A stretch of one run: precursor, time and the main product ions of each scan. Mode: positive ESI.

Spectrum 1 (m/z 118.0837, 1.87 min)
```
91.0537 : 2585;
114.9552 : 2264;
118.0840 : 9999
```

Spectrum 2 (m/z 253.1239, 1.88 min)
```
103.0274 : 6137;
133.0684 : 5815;
141.1668 : 3535;
147.0650 : 5439;
147.1132 : 3813;
151.0917 : 5488;
198.9235 : 1534;
203.9361 : 3628;
207.1242 : 9999;
235.1340 : 2325;
236.1294 : 3999;
237.2115 : 2186;
253.1236 : 3115
```

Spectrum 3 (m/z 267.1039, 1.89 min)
```
103.0759 : 6942;
144.0651 : 7196;
147.0618 : 9999;
148.0719 : 7131;
221.0970 : 5413;
221.1418 : 1274;
223.0377 : 4138;
223.1046 : 4265;
225.0032 : 4265;
231.1613 : 2866;
238.1651 : 3884;
249.1343 : 6494;
249.1511 : 6369
```

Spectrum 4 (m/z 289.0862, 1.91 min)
```
99.0433 : 516;
120.0742 : 1156;
171.1103 : 1156;
174.0618 : 1203;
184.0879 : 1203;
205.1216 : 1296;
231.0829 : 2954;
232.0827 : 1828;
244.0906 : 1296;
261.0174 : 1234;
271.0948 : 719;
287.0572 : 484;
289.0875 : 9999
```

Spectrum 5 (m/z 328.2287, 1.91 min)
```
123.1167 : 1360;
160.0645 : 1153;
185.1279 : 1205;
221.1376 : 1411;
225.1154 : 998;
240.0883 : 1377;
265.1335 : 1273;
268.2733 : 1377;
269.2422 : 1084;
273.1904 : 1050;
283.1768 : 6904;
284.1737 : 1153;
311.1235 : 1153;
328.2289 : 9999
```

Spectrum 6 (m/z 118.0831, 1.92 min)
```
91.0519 : 9999;
118.0858 : 1655
```

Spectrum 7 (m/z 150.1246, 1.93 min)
```
91.0521 : 1734;
92.0579 : 109;
119.0836 : 2385;
120.0862 : 193;
150.1258 : 9999
```

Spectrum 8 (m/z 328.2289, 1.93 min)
```
89.0636 : 1236;
133.0823 : 1697;
151.0777 : 1500;
195.0846 : 973;
239.1376 : 789;
248.1237 : 1618;
265.1261 : 987;
283.1745 : 9999;
283.2192 : 750;
284.1836 : 1514;
287.2774 : 1224;
307.1050 : 803;
326.2091 : 816;
328.2320 : 9301
```

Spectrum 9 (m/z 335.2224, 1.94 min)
```
91.0514 : 1077;
119.0851 : 1211;
131.0689 : 417;
150.1254 : 9999;
150.1570 : 354;
151.1294 : 1171;
152.1364 : 301;
213.1536 : 327;
261.1223 : 359;
269.1111 : 327
```

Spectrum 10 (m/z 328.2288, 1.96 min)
```
177.1087 : 918;
183.0750 : 538;
209.0884 : 614;
230.1259 : 480;
247.1244 : 1070;
248.1303 : 685;
258.0822 : 468;
267.2696 : 509;
283.1757 : 9999;
284.1744 : 1176;
310.1794 : 480;
311.1288 : 503;
326.2234 : 509;
328.2288 : 7582
```

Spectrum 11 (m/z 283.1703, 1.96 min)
```
89.0575 : 2622;
99.1190 : 1642;
133.0815 : 3137;
177.1120 : 5463;
178.1105 : 1789;
181.1621 : 564;
222.1375 : 1250;
238.1588 : 1396;
238.1904 : 1396;
255.1289 : 1666;
265.2561 : 1936;
266.1571 : 3628;
267.1603 : 1887;
283.1724 : 9999
```

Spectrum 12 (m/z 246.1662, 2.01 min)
```
85.0276 : 1627;
107.0839 : 1167;
139.9838 : 306;
144.0982 : 804;
149.0202 : 689;
187.0933 : 1110;
246.1669 : 9999
```

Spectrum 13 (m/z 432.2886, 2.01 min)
```
150.1247 : 9999;
199.0892 : 1010;
217.0792 : 993;
226.8133 : 693;
228.1188 : 1402;
229.0278 : 576;
229.9513 : 659;
235.0711 : 1027;
264.0048 : 810;
300.1870 : 693;
319.6791 : 668;
330.8490 : 718;
412.2062 : 793;
430.1537 : 626
```

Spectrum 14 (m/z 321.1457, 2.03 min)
```
150.1261 : 2088;
202.2241 : 1664;
268.0695 : 2127;
279.2326 : 1006;
280.1888 : 2456;
290.9788 : 1741;
297.0295 : 1334;
298.0179 : 735;
301.0688 : 1044;
303.1416 : 9457;
303.3285 : 387;
304.1405 : 1373;
304.2902 : 657;
319.1345 : 9999
```

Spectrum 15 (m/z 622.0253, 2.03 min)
```
227.9331 : 566;
229.9237 : 819;
254.9243 : 1102;
263.9415 : 588;
266.9246 : 611;
274.9318 : 819;
308.9453 : 737;
395.9579 : 558;
475.9890 : 1139;
476.0439 : 991;
478.0019 : 782;
602.0200 : 573;
619.1492 : 626;
622.0262 : 9999
```

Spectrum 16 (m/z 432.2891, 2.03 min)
```
89.0618 : 1699;
91.0537 : 1942;
150.1243 : 9999;
151.1298 : 1170;
165.0525 : 1633;
179.0626 : 2759;
226.1108 : 2075;
228.1240 : 4570;
239.0554 : 1412;
284.1338 : 1324;
305.2139 : 1545;
308.1973 : 1280;
329.0886 : 1016;
385.8910 : 1390
```

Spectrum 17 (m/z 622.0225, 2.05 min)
```
184.9653 : 565;
226.9949 : 413;
291.9544 : 546;
309.9503 : 438;
311.9436 : 698;
329.9643 : 470;
331.9730 : 539;
373.1371 : 470;
391.9710 : 546;
438.9412 : 406;
476.0097 : 419;
540.0042 : 1194;
574.7307 : 793;
622.0288 : 9999
```

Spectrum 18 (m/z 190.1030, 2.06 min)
```
116.0512 : 1739;
144.0992 : 9999;
149.9649 : 1398;
152.9950 : 2204;
172.0331 : 1490;
172.0920 : 9442;
173.0965 : 1645;
190.1048 : 8446
```

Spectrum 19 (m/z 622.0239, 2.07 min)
```
197.1275 : 585;
203.1229 : 820;
210.9170 : 674;
228.9122 : 699;
250.9146 : 593;
265.9461 : 609;
349.9633 : 715;
352.0220 : 641;
352.9333 : 601;
373.9565 : 853;
511.4906 : 633;
540.0076 : 1446;
603.0276 : 690;
622.0274 : 9999
```

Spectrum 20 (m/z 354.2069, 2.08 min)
```
103.0374 : 6664;
116.0670 : 4956;
150.1245 : 7294;
160.1006 : 5180;
204.1246 : 7206;
207.0539 : 4638;
233.1055 : 4685;
235.1158 : 7118;
248.1473 : 6938;
273.1212 : 4819;
292.1704 : 6396;
310.1894 : 5810;
336.2031 : 4685;
354.2059 : 9999
```

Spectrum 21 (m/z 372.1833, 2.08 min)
```
103.0358 : 3662;
148.1096 : 2619;
160.0952 : 3796;
235.1172 : 2486;
248.1593 : 2353;
284.1257 : 2246;
309.1552 : 7675;
326.2286 : 2593;
327.1682 : 2539;
336.2313 : 2754;
338.2047 : 2273;
355.1534 : 7270;
356.1650 : 3208;
372.1872 : 9999
```

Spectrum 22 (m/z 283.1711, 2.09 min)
```
85.0973 : 502;
89.0565 : 1061;
133.0845 : 2903;
133.1141 : 705;
151.0928 : 470;
169.0421 : 127;
177.1070 : 775;
207.0224 : 438;
225.0689 : 426;
233.0581 : 451;
239.1514 : 451;
267.1394 : 762;
283.1749 : 9999
```

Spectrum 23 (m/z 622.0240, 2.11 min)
```
227.9247 : 733;
289.9402 : 1219;
289.9954 : 499;
330.0214 : 474;
413.9792 : 493;
419.9808 : 505;
441.8812 : 486;
477.9921 : 550;
487.1048 : 455;
490.7300 : 537;
540.0096 : 1137;
558.0136 : 480;
576.5327 : 676;
622.0302 : 9999
```

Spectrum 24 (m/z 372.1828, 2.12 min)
```
103.0371 : 9999;
109.0654 : 2239;
119.0663 : 2068;
212.0847 : 2457;
235.1125 : 2239;
236.1423 : 2068;
279.1427 : 1970;
309.1519 : 8173;
319.9400 : 2190;
354.2193 : 6811;
355.1246 : 1922;
355.1605 : 2944;
356.1566 : 4453;
372.1872 : 4233
```

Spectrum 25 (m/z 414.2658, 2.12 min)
```
114.0887 : 552;
132.1096 : 600;
176.1218 : 868;
200.0893 : 576;
210.1307 : 592;
227.1085 : 537;
228.1174 : 853;
264.1811 : 915;
264.2063 : 821;
281.1016 : 521;
296.1736 : 545;
370.1979 : 537;
412.1552 : 1192;
414.2677 : 9999
```

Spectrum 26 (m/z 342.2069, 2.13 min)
```
102.0550 : 6134;
125.0321 : 3865;
145.1017 : 4788;
163.0753 : 9999;
177.1067 : 6134;
204.1045 : 7394;
234.1218 : 4706;
251.1883 : 3026;
265.2571 : 6134;
279.1463 : 4957;
297.1575 : 9326;
323.1754 : 4452;
324.2004 : 5547;
330.2331 : 3783
```

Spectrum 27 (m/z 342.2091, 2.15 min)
```
102.0514 : 1617;
103.0354 : 1533;
116.0674 : 1848;
131.0537 : 1512;
183.0650 : 1555;
207.1129 : 1975;
251.1391 : 2290;
277.1613 : 1555;
280.9974 : 1449;
297.1556 : 7016;
298.1640 : 2016;
325.1708 : 1891;
327.2264 : 1555;
342.2108 : 9999
```

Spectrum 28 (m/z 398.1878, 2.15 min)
```
118.0915 : 1246;
156.0751 : 1568;
161.0648 : 1848;
195.0584 : 1135;
204.1150 : 1443;
229.1367 : 1120;
259.2298 : 1177;
279.1345 : 911;
308.1894 : 1372;
352.1902 : 4594;
353.1848 : 1289;
354.2073 : 2942;
361.1275 : 911;
398.1899 : 9999
```

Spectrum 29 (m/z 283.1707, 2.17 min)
```
89.0583 : 2524;
133.0836 : 6152;
134.0905 : 967;
153.0320 : 454;
161.0767 : 478;
177.1126 : 2012;
217.1011 : 389;
221.1271 : 454;
223.1035 : 590;
236.1778 : 236;
240.1781 : 336;
243.2255 : 437;
267.1465 : 319;
283.1726 : 9999
```

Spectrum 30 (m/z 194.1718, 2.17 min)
```
99.9866 : 1857;
107.9586 : 2088;
138.0662 : 9999;
148.0790 : 1857;
191.0498 : 1577
```

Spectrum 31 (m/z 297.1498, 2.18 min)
```
89.0655 : 3259;
103.0354 : 9999;
111.0806 : 2917;
133.0864 : 2748;
136.0745 : 2324;
146.0468 : 2720;
150.1172 : 2693;
164.0992 : 2805;
175.0946 : 5271;
177.1101 : 5979;
179.0630 : 2521;
195.1184 : 2693;
231.1187 : 3004;
279.1528 : 3229
```

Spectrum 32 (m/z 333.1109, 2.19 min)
```
120.0800 : 105;
134.0300 : 119;
222.9882 : 102;
233.0661 : 151;
238.8757 : 77;
240.9944 : 97;
264.0165 : 107;
275.1079 : 1564;
276.1125 : 141;
281.1436 : 202;
287.1152 : 86;
324.1699 : 130;
331.2134 : 124;
333.1138 : 9999
```

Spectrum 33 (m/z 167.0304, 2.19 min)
```
77.0414 : 889;
79.0541 : 847;
84.9565 : 1105;
105.0307 : 1374;
120.0844 : 547;
123.0444 : 816;
131.1056 : 682;
139.0752 : 899;
149.0232 : 1859;
149.1137 : 3554;
151.0940 : 971;
167.0318 : 9999
```

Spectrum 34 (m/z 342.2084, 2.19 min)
```
133.0814 : 2876;
165.1045 : 2458;
185.1234 : 1792;
188.1431 : 2104;
217.1074 : 2167;
277.2190 : 1479;
279.1353 : 2312;
279.9992 : 1875;
296.1069 : 2208;
296.1726 : 1708;
297.1537 : 9730;
298.1577 : 1896;
326.1554 : 1459;
342.2104 : 9999
```

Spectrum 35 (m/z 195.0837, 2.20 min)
```
107.0454 : 734;
138.0696 : 606;
139.0650 : 734;
151.0484 : 486;
153.9340 : 486;
176.1143 : 773;
195.0851 : 9999
```

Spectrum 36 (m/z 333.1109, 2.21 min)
```
86.0943 : 193;
144.0980 : 159;
150.1306 : 234;
171.0100 : 159;
183.0675 : 200;
188.0637 : 163;
193.0501 : 153;
222.9762 : 170;
233.0792 : 202;
272.1503 : 185;
275.0753 : 166;
275.1057 : 1075;
306.0488 : 148;
333.1140 : 9999
```

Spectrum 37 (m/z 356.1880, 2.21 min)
```
103.0387 : 1527;
116.0671 : 1383;
131.0671 : 2766;
144.0622 : 2118;
160.0914 : 2420;
195.1197 : 1398;
204.1269 : 2651;
235.1140 : 1571;
295.1732 : 2566;
310.1804 : 4062;
311.1843 : 1959;
341.1781 : 9999;
354.2146 : 7319;
356.1919 : 4365
```

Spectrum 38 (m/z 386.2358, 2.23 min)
```
101.0634 : 1052;
127.0612 : 1350;
131.0688 : 1433;
133.0884 : 1924;
175.1152 : 1457;
214.1199 : 1230;
253.0383 : 1123;
335.1108 : 1171;
341.1739 : 1684;
341.2090 : 1052;
350.2057 : 968;
368.2047 : 884;
368.2358 : 1099;
386.2388 : 9999
```

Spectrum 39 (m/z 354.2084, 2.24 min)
```
103.0303 : 819;
116.0684 : 3032;
150.1320 : 768;
160.0965 : 4897;
176.1246 : 1047;
204.1216 : 9140;
220.1523 : 768;
233.1692 : 768;
235.1158 : 954;
248.1451 : 2678;
292.1717 : 1664;
326.2194 : 1258;
336.1969 : 3437;
354.2097 : 9999
```

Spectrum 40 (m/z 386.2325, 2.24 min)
```
150.1349 : 1990;
158.0797 : 1963;
175.0928 : 2671;
186.0863 : 1859;
197.1289 : 1859;
221.1323 : 2198;
306.1406 : 2408;
307.1771 : 1910;
322.2021 : 2617;
341.1855 : 6650;
368.1811 : 3508;
368.2018 : 3115;
384.2141 : 1910;
386.2346 : 9999
```

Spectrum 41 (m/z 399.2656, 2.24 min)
```
104.0504 : 723;
115.0451 : 498;
116.0699 : 1440;
122.0568 : 577;
160.0924 : 896;
195.1080 : 551;
204.1223 : 3523;
248.1424 : 1553;
292.1742 : 1394;
310.1489 : 637;
336.1974 : 1553;
354.2129 : 9999;
355.2176 : 590;
365.1561 : 531
```

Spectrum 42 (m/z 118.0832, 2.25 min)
```
91.0496 : 1798;
118.0838 : 9999
```

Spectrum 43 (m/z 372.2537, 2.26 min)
```
133.0842 : 1094;
177.1156 : 722;
283.1804 : 482;
309.1566 : 633;
327.1453 : 405;
327.2023 : 6860;
328.2025 : 2361;
329.2018 : 895;
336.2055 : 739;
337.2016 : 709;
354.2104 : 3020;
355.1559 : 1394;
355.2100 : 1068;
372.2564 : 9999
```

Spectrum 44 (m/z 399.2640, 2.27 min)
```
116.0651 : 2318;
160.0915 : 2961;
176.1242 : 2290;
204.1190 : 4721;
248.1495 : 4973;
252.1127 : 2179;
283.1757 : 4162;
317.1039 : 2822;
324.1613 : 2486;
326.2030 : 2430;
336.1960 : 2988;
354.1748 : 2318;
354.2136 : 9999;
355.1816 : 2318
```

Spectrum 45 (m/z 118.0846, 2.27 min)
```
91.0422 : 1632;
91.0635 : 768;
118.0843 : 9999
```

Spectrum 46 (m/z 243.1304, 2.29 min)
```
86.1014 : 1307;
116.0672 : 1138;
129.0652 : 1647;
132.0986 : 882;
181.0757 : 1341;
197.1257 : 9999;
198.1299 : 509;
225.1070 : 1902;
243.1279 : 7841
```

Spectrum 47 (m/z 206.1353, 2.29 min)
```
151.0706 : 499;
170.1220 : 458;
188.1259 : 2113;
206.1375 : 9999
```

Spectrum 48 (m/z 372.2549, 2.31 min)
```
103.0403 : 839;
133.0805 : 677;
177.1047 : 1004;
192.0912 : 398;
210.1521 : 358;
221.1344 : 449;
239.1553 : 614;
309.1359 : 410;
309.1544 : 402;
327.1996 : 9516;
328.1971 : 536;
354.2137 : 382;
355.1538 : 437;
372.2588 : 9999
```

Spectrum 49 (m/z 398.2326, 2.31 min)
```
160.0957 : 2428;
185.0464 : 1214;
204.1224 : 2257;
220.1553 : 2500;
248.1445 : 1471;
248.1553 : 1515;
352.1853 : 2700;
355.1567 : 1686;
366.1985 : 1385;
370.2474 : 1300;
380.2342 : 1929;
383.1593 : 1614;
384.2198 : 1186;
398.2334 : 9999
```

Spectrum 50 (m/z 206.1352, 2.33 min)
```
76.0759 : 1030;
86.0591 : 599;
101.9444 : 663;
102.0519 : 663;
148.1073 : 567;
170.1201 : 1390;
188.1185 : 447;
189.1257 : 623;
206.1362 : 9999
```

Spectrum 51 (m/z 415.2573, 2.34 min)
```
147.0653 : 2700;
160.0962 : 1582;
204.1211 : 4558;
235.1147 : 1538;
262.1600 : 3005;
279.1472 : 1828;
368.2295 : 1640;
370.2385 : 2627;
380.2351 : 4165;
381.1085 : 1654;
398.2368 : 9999;
399.2350 : 2539;
413.1839 : 1654;
413.2527 : 2293
```

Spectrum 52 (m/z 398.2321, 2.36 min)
```
114.0903 : 1522;
160.0919 : 1927;
204.1189 : 4692;
248.1450 : 2988;
292.1729 : 5126;
309.1536 : 1564;
316.0501 : 1411;
354.2119 : 8632;
355.1587 : 3715;
356.2173 : 1522;
370.2392 : 1760;
380.2397 : 1802;
383.1921 : 1368;
398.2368 : 9999
```

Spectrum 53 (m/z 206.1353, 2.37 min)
```
103.0820 : 1039;
118.9399 : 1334;
143.0978 : 1095;
153.0902 : 885;
162.1194 : 843;
188.1257 : 731;
206.1361 : 9999
```

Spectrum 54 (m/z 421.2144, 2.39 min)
```
99.0409 : 1332;
105.0382 : 1593;
215.1225 : 1139;
279.0285 : 1033;
286.8947 : 1104;
288.7863 : 981;
289.0845 : 1454;
290.0451 : 1226;
305.1516 : 2399;
359.1436 : 1156;
363.1596 : 9999;
364.1705 : 1647;
405.1750 : 1191;
418.7467 : 1086
```

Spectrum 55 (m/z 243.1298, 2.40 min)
```
86.0931 : 1119;
129.0656 : 1727;
132.0995 : 6186;
141.0637 : 1104;
148.0783 : 995;
186.1558 : 1244;
197.1259 : 9999;
198.1249 : 762;
209.0671 : 435;
225.1207 : 887;
227.0910 : 1462
```

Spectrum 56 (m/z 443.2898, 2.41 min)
```
147.0681 : 895;
170.0829 : 835;
204.1154 : 1006;
248.1473 : 4450;
249.1571 : 818;
261.1381 : 818;
292.1783 : 2293;
370.2542 : 742;
380.2271 : 2658;
381.1394 : 759;
398.2383 : 9999;
399.1821 : 1313;
399.2489 : 1722;
428.2560 : 784
```

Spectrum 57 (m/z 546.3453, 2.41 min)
```
81.0664 : 1246;
107.0458 : 1305;
143.0866 : 1150;
145.0986 : 1103;
195.1066 : 1246;
197.1220 : 1780;
205.1088 : 1080;
237.1492 : 1388;
243.1303 : 1091;
284.1464 : 1103;
311.6999 : 1459;
505.7967 : 1340;
530.2767 : 1150;
546.3431 : 9999
```

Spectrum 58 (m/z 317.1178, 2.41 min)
```
107.0504 : 1302;
208.0201 : 1374;
249.0672 : 1067;
256.2609 : 850;
257.0931 : 759;
263.0667 : 886;
264.1259 : 759;
298.1243 : 1121;
300.1477 : 742;
307.6689 : 1428;
317.1182 : 9999
```

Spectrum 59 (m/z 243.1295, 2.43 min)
```
84.0442 : 755;
119.0852 : 746;
132.0986 : 4956;
173.1287 : 729;
180.9495 : 540;
181.0791 : 514;
183.0522 : 626;
197.1279 : 5043;
198.1656 : 214;
201.1871 : 660;
206.0948 : 395;
225.1155 : 849;
225.1445 : 549;
243.1323 : 9999
```

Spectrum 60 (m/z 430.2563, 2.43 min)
```
174.1095 : 9999;
177.1098 : 3303;
218.1365 : 4443;
243.1189 : 3244;
255.1151 : 3011;
278.1600 : 4678;
306.1817 : 5642;
384.2204 : 3711;
385.2079 : 8565;
386.2095 : 3828;
394.2096 : 4122;
394.2513 : 3859;
412.2298 : 8769;
428.2376 : 3156
```

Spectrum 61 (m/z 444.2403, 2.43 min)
```
103.0352 : 1653;
144.0621 : 1319;
204.1180 : 1694;
234.1352 : 1362;
306.9881 : 956;
336.1999 : 2016;
378.1782 : 894;
385.1474 : 1175;
398.2394 : 2754;
399.1655 : 936;
428.2528 : 1788;
441.4838 : 1434;
442.2558 : 3232;
444.2417 : 9999
```

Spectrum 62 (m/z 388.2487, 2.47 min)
```
89.0575 : 401;
133.0843 : 1431;
177.1101 : 748;
283.1776 : 336;
371.2264 : 9999;
372.2308 : 1725;
388.2539 : 3029
```

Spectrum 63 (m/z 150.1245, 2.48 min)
```
89.0000 : 727;
90.9029 : 464;
91.0536 : 3610;
92.0559 : 500;
98.9240 : 368;
119.0847 : 2059;
120.0921 : 640;
131.9974 : 386;
133.0280 : 981;
150.1256 : 9999
```

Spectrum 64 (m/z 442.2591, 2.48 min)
```
116.0664 : 3929;
160.0971 : 6600;
204.1191 : 6403;
204.1460 : 3467;
248.1473 : 7891;
287.0842 : 3136;
292.1796 : 9999;
293.1806 : 3763;
371.2448 : 3434;
380.2257 : 9839;
398.2336 : 6835;
414.2652 : 5643;
424.2608 : 6769;
438.1906 : 4028
```

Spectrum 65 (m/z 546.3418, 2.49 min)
```
164.9249 : 747;
177.1053 : 679;
181.1171 : 845;
187.1088 : 702;
263.1478 : 724;
344.0314 : 626;
347.1187 : 709;
350.9643 : 596;
351.2269 : 574;
397.2594 : 906;
451.2117 : 1321;
492.8869 : 792;
530.3056 : 581;
546.3476 : 9999
```

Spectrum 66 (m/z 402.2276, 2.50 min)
```
103.0377 : 2832;
104.0401 : 527;
131.0656 : 587;
133.0846 : 2983;
175.0939 : 813;
177.1100 : 966;
191.0931 : 871;
221.1393 : 437;
367.1909 : 613;
368.2069 : 362;
385.2043 : 9999;
385.2498 : 909;
386.2074 : 1505;
402.2335 : 3737
```

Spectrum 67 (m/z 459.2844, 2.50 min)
```
160.0942 : 2097;
202.1115 : 649;
204.1205 : 3066;
228.1174 : 480;
248.1508 : 2573;
249.1442 : 500;
292.1724 : 1463;
336.2101 : 736;
380.2283 : 1822;
414.2719 : 1232;
415.2801 : 504;
424.2521 : 1787;
442.2661 : 9999;
443.2658 : 1523
```

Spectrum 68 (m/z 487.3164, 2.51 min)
```
116.0377 : 337;
116.0761 : 421;
160.0955 : 493;
176.1260 : 637;
182.0806 : 412;
204.1220 : 1376;
248.1496 : 1016;
292.1733 : 2167;
336.2029 : 618;
414.2733 : 516;
424.2531 : 1434;
442.2642 : 9999;
443.2652 : 2272;
472.2709 : 536
```

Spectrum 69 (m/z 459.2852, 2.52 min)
```
116.0695 : 900;
160.0942 : 1195;
204.1210 : 2646;
248.1509 : 2243;
249.1463 : 669;
292.1741 : 1816;
336.1983 : 1549;
414.2720 : 731;
415.2711 : 423;
424.2502 : 969;
442.2626 : 9999;
443.2662 : 2418;
444.2709 : 431;
457.2757 : 475
```

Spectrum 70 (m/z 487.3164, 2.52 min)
```
160.0935 : 752;
204.1201 : 1505;
248.1493 : 2370;
249.1508 : 555;
292.1791 : 1913;
293.1791 : 937;
336.1988 : 706;
414.2712 : 706;
424.2479 : 1135;
442.2644 : 9999;
443.2641 : 1378;
444.2835 : 488;
471.1795 : 635;
472.2796 : 492
```

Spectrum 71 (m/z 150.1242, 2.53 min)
```
91.0504 : 3076;
119.0835 : 3982;
119.1725 : 203;
150.1258 : 9999
```

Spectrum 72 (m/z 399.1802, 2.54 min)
```
99.0429 : 2661;
103.0372 : 9999;
103.0752 : 4204;
147.0614 : 4746;
177.1144 : 1642;
191.0903 : 2956;
222.1347 : 1723;
237.1205 : 2135;
251.1421 : 2168;
294.1861 : 2085;
323.1769 : 3464;
341.1813 : 2250;
353.1820 : 8700;
354.1790 : 2529
```

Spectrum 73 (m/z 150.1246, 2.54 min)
```
91.0508 : 1593;
92.0560 : 961;
119.0838 : 3576;
150.1255 : 9999
```

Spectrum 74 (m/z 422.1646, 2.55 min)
```
187.0277 : 810;
198.1086 : 555;
230.1003 : 609;
272.1493 : 763;
297.0931 : 455;
305.1591 : 1187;
309.0139 : 625;
316.1680 : 478;
363.1646 : 9999;
364.1626 : 1419;
383.1191 : 463;
384.1690 : 455;
401.0761 : 478;
420.2270 : 671
```

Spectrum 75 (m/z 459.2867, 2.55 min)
```
103.0366 : 4428;
103.0745 : 2802;
133.0825 : 4126;
204.1198 : 3125;
248.1506 : 2910;
262.1603 : 2910;
397.2062 : 5751;
407.1941 : 2464;
412.2481 : 2802;
413.2593 : 2214;
415.2546 : 9662;
416.2572 : 4804;
442.2671 : 9999;
443.2153 : 9501
```

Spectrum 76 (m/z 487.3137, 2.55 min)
```
87.1022 : 2242;
116.0639 : 1876;
164.9071 : 1899;
234.1296 : 2929;
248.1453 : 2632;
278.1660 : 1968;
283.0356 : 1899;
323.1935 : 3066;
442.2611 : 9999;
443.2773 : 2448;
466.7057 : 2014;
472.2717 : 9608;
473.2795 : 3249;
481.5898 : 2265
```

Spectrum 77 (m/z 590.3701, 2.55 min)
```
93.0434 : 558;
114.0874 : 1034;
235.1416 : 575;
242.1892 : 536;
264.1703 : 497;
264.1989 : 636;
279.1026 : 625;
393.1134 : 497;
403.1863 : 553;
459.2993 : 691;
465.2300 : 779;
495.2460 : 835;
588.3707 : 492;
590.3736 : 9999
```

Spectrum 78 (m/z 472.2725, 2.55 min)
```
174.1105 : 7861;
175.0965 : 2395;
218.1456 : 3257;
234.1340 : 4743;
237.1126 : 2464;
247.1268 : 2627;
306.1891 : 5209;
350.2188 : 6557;
394.2339 : 3813;
428.2536 : 2232;
429.2353 : 3303;
438.2559 : 3557;
456.2461 : 7094;
456.2805 : 9999
```

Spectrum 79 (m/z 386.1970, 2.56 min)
```
103.0288 : 5952;
133.0844 : 6747;
142.0491 : 5097;
163.0974 : 4751;
228.1159 : 3300;
272.1020 : 4450;
281.1560 : 3601;
305.1538 : 4350;
323.1664 : 7299;
339.1634 : 4199;
346.2410 : 4951;
367.1473 : 4250;
384.2102 : 9999;
386.1959 : 3449
```

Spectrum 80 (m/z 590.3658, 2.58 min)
```
153.0511 : 1387;
193.0429 : 994;
243.0477 : 1423;
277.0330 : 1043;
308.2024 : 1178;
309.2156 : 1239;
399.0641 : 1067;
410.9884 : 1092;
465.2328 : 2295;
494.2019 : 1276;
495.2501 : 2184;
496.2405 : 1816;
575.2084 : 1178;
590.3742 : 9999
```

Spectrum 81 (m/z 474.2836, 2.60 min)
```
130.0834 : 1692;
133.0846 : 1441;
147.0626 : 2463;
218.1356 : 3653;
243.0662 : 1609;
263.1620 : 2630;
306.1882 : 9999;
350.2131 : 5479;
351.2395 : 1625;
394.2413 : 2999;
429.2307 : 1976;
456.2760 : 6734;
457.2864 : 1726;
458.2848 : 1508
```

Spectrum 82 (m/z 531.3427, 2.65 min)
```
123.0803 : 1280;
126.0555 : 994;
215.0643 : 1203;
248.1460 : 1016;
298.1218 : 1070;
336.1874 : 1434;
385.1463 : 1103;
395.2226 : 1777;
486.2924 : 9999;
487.2884 : 2981;
488.2954 : 1247;
499.3156 : 1059;
502.3273 : 960;
516.3038 : 3962
```

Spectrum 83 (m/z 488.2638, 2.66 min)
```
103.0351 : 719;
104.0392 : 469;
119.0718 : 513;
163.0966 : 372;
193.0765 : 363;
205.1155 : 353;
242.1067 : 388;
271.1076 : 475;
339.1877 : 306;
425.2616 : 309;
429.1663 : 1150;
431.1740 : 316;
443.2137 : 1150;
488.2691 : 9999
```

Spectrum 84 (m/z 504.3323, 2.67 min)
```
89.0568 : 474;
133.0857 : 532;
177.1089 : 545;
306.1883 : 275;
332.2275 : 203;
415.2548 : 189;
445.5103 : 186;
459.2780 : 1806;
460.2807 : 651;
486.2870 : 581;
486.7479 : 193;
487.2869 : 316;
502.2502 : 182;
504.3366 : 9999
```

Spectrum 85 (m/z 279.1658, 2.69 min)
```
120.0793 : 3183;
149.0194 : 1217;
166.0790 : 1498;
167.0855 : 1273;
197.0894 : 2265;
217.0934 : 1554;
221.0630 : 1629;
233.1290 : 1349;
234.1367 : 1610;
248.1561 : 1329;
255.0311 : 1048;
260.1782 : 973;
261.0745 : 1554;
279.1680 : 9999
```

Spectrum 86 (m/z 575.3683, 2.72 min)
```
204.1232 : 1666;
248.1454 : 1771;
249.1474 : 673;
292.1743 : 4184;
336.2006 : 2431;
337.2069 : 550;
380.2246 : 1643;
424.2566 : 794;
479.2393 : 689;
502.3199 : 1273;
530.3173 : 9999;
531.3198 : 2876;
532.3250 : 833;
560.3271 : 1535
```

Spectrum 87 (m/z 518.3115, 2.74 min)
```
103.0361 : 680;
133.0811 : 502;
136.0745 : 345;
171.0825 : 417;
172.0934 : 362;
177.1113 : 493;
302.1084 : 366;
321.1526 : 481;
371.2341 : 566;
391.1953 : 362;
473.2599 : 2381;
498.7638 : 353;
500.3048 : 608;
518.3160 : 9999
```

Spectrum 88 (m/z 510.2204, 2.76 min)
```
96.0857 : 231;
185.1634 : 216;
279.1078 : 300;
291.1193 : 253;
319.1382 : 236;
359.2053 : 224;
393.2113 : 1240;
415.0743 : 218;
451.2141 : 6011;
452.2168 : 1038;
453.2294 : 476;
463.2165 : 243;
490.2448 : 248;
510.2223 : 9999
```

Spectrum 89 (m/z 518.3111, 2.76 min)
```
89.0576 : 1218;
133.0859 : 3420;
175.0718 : 409;
177.1109 : 1318;
221.1329 : 468;
309.1953 : 516;
371.2285 : 420;
398.2431 : 412;
499.1694 : 420;
500.3062 : 487;
501.3022 : 516;
503.3049 : 9999;
504.3149 : 2369;
518.3108 : 1051
```

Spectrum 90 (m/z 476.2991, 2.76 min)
```
99.0439 : 2936;
133.0838 : 2856;
143.0732 : 2011;
206.1079 : 1669;
217.1036 : 2172;
247.0878 : 1649;
287.0069 : 1669;
411.2129 : 6517;
412.2272 : 1649;
457.2285 : 2092;
459.2830 : 3037;
473.2659 : 1850;
474.2546 : 9999;
474.3253 : 2896
```

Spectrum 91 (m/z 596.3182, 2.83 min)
```
95.0839 : 454;
107.0814 : 472;
129.1076 : 518;
131.0937 : 478;
228.1215 : 454;
229.1194 : 449;
231.0169 : 472;
275.0421 : 495;
280.1934 : 506;
306.1146 : 529;
344.0885 : 593;
541.0587 : 449;
561.3907 : 598;
596.3219 : 9999
```

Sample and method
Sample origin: Homo sapiens
Acquired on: maXis
Preparation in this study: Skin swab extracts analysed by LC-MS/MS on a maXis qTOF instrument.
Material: skin swab extract
Title: skin swabs
Accession: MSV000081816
